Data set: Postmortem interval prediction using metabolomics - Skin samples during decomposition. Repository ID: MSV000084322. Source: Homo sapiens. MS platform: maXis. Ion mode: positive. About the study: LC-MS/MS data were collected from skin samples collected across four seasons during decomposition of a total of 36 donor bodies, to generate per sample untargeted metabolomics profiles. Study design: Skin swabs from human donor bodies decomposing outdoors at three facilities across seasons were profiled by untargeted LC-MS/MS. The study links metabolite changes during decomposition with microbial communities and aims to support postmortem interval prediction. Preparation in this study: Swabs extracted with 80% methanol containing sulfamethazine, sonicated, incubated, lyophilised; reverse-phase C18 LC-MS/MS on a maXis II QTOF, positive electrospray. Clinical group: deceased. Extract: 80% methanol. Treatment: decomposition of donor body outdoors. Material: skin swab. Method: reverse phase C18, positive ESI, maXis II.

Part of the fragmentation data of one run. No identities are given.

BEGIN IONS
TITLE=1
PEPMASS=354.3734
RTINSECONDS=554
347.871 500
335.263 999
280.295 264
230.283 264
154.072 793
END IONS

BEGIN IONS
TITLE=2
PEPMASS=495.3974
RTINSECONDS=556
495.404 999
493.409 186
493.218 135
489.819 135
476.433 251
415.228 98
384.094 233
371.265 160
369.374 284
336.799 139
324.845 160
282.204 219
223.140 120
210.164 139
209.156 160
195.135 314
175.151 292
125.058 139
END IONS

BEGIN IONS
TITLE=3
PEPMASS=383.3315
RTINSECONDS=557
383.330 999
381.371 54
324.200 101
282.341 91
267.206 112
247.217 89
229.193 71
211.231 92
211.043 32
187.159 65
157.084 96
117.062 54
107.046 82
97.087 94
83.087 67
END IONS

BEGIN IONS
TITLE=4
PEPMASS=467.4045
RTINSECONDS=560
467.402 999
465.400 338
464.430 139
452.833 36
451.418 83
368.172 114
364.934 46
345.009 103
221.092 46
211.199 155
190.842 46
183.163 191
178.057 108
147.912 46
145.119 217
125.067 152
109.100 95
109.078 188
END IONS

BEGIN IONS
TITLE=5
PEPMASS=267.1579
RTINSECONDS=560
267.156 999
251.192 130
249.154 246
150.099 157
END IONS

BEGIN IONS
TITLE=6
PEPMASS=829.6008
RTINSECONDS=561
829.599 999
827.609 30
826.662 72
826.600 64
826.420 30
825.648 42
825.569 23
487.323 34
468.366 27
389.253 21
262.246 25
256.237 108
255.234 109
228.203 40
227.202 124
217.112 24
175.133 38
134.069 21
END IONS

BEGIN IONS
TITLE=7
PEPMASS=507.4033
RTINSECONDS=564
507.408 999
504.272 78
492.475 46
470.408 92
423.348 60
310.298 70
258.219 129
257.204 76
180.107 102
169.153 123
143.097 113
END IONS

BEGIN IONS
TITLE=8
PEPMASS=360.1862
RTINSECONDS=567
341.247 45
314.119 45
164.081 134
163.076 999
105.034 139
END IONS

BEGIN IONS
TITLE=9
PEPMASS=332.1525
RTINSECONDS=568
285.054 77
262.041 77
149.061 999
141.901 77
133.070 227
END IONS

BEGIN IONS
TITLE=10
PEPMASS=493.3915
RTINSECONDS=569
493.390 999
487.764 22
484.340 15
382.271 38
382.223 39
381.257 140
381.236 115
381.183 68
377.313 36
336.797 30
318.739 27
248.199 14
236.811 23
235.928 11
229.800 47
191.113 24
181.160 47
167.106 45
END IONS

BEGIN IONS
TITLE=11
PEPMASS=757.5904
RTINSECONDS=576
757.580 999
755.627 107
754.623 160
753.483 124
737.623 130
529.361 104
459.286 104
397.396 132
349.251 94
325.205 132
288.223 96
285.157 104
262.261 228
255.226 106
227.203 111
213.172 111
165.170 126
115.083 96
END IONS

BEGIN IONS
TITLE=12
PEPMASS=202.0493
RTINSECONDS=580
177.967 633
161.106 333
133.972 999
END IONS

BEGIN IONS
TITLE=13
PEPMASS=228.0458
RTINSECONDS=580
228.050 999
136.829 74
112.067 243
END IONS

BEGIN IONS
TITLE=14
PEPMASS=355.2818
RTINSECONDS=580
355.287 999
353.378 140
327.271 93
290.104 102
222.060 96
161.997 53
123.061 76
END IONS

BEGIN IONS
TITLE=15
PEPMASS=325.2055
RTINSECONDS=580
325.208 999
308.189 75
202.856 193
124.077 236
104.005 85
END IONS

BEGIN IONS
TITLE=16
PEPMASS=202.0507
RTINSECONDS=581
202.049 999
179.983 181
173.033 88
END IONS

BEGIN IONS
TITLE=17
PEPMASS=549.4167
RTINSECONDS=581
549.415 999
547.473 199
425.322 69
406.305 53
405.294 67
385.294 79
383.276 122
371.775 49
365.136 114
349.177 67
326.288 100
305.150 223
273.195 116
256.212 106
237.002 69
195.133 73
154.883 37
143.070 173
END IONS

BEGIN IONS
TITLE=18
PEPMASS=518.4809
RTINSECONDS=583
518.481 68
502.454 76
501.450 53
501.401 47
255.228 181
228.202 135
227.202 999
199.170 60
END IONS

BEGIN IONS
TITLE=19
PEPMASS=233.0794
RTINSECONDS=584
119.090 999
END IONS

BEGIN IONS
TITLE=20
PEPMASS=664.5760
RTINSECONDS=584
661.444 92
622.045 98
495.268 142
397.291 152
365.147 112
337.115 112
325.168 100
311.300 98
283.186 112
269.228 118
268.159 130
228.171 102
227.203 999
200.183 126
199.173 219
199.137 126
189.147 98
179.108 92
END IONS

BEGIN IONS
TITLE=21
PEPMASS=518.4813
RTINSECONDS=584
501.467 203
501.435 179
501.406 65
333.248 175
333.218 117
283.242 141
255.215 326
239.136 96
228.219 55
227.202 999
143.913 137
END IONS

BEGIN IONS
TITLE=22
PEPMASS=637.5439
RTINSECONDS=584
637.543 999
635.511 78
635.464 81
634.432 77
619.588 96
618.516 67
577.484 77
492.422 63
382.309 96
377.333 61
351.200 74
337.112 126
326.194 121
311.186 66
305.240 64
221.184 86
195.116 66
95.085 137
END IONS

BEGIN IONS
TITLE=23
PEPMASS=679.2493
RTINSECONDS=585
676.607 91
676.575 85
676.519 80
675.374 46
445.205 54
367.151 62
366.142 213
366.115 196
365.138 999
338.118 121
338.087 77
337.102 370
291.116 45
284.248 55
283.327 61
283.266 264
283.238 151
195.145 46
END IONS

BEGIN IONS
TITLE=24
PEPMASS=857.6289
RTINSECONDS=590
857.634 999
855.587 139
854.678 86
854.602 111
853.346 97
850.030 105
680.615 109
542.427 104
387.130 97
375.207 98
373.332 91
324.293 88
273.183 107
228.181 132
175.135 95
175.125 86
125.087 134
123.094 116
END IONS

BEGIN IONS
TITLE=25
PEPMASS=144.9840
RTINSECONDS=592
144.981 551
131.965 208
121.968 999
103.955 156
103.941 160
END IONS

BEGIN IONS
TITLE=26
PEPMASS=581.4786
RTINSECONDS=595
581.475 999
579.477 111
576.854 25
563.357 30
510.819 23
412.817 25
400.691 42
394.896 29
389.799 29
379.912 46
352.884 36
337.101 66
310.829 25
289.898 32
268.168 24
267.154 29
245.107 36
184.104 45
END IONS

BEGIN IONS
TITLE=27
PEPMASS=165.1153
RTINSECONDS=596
165.118 999
143.988 91
133.977 66
125.076 96
124.090 193
107.067 77
END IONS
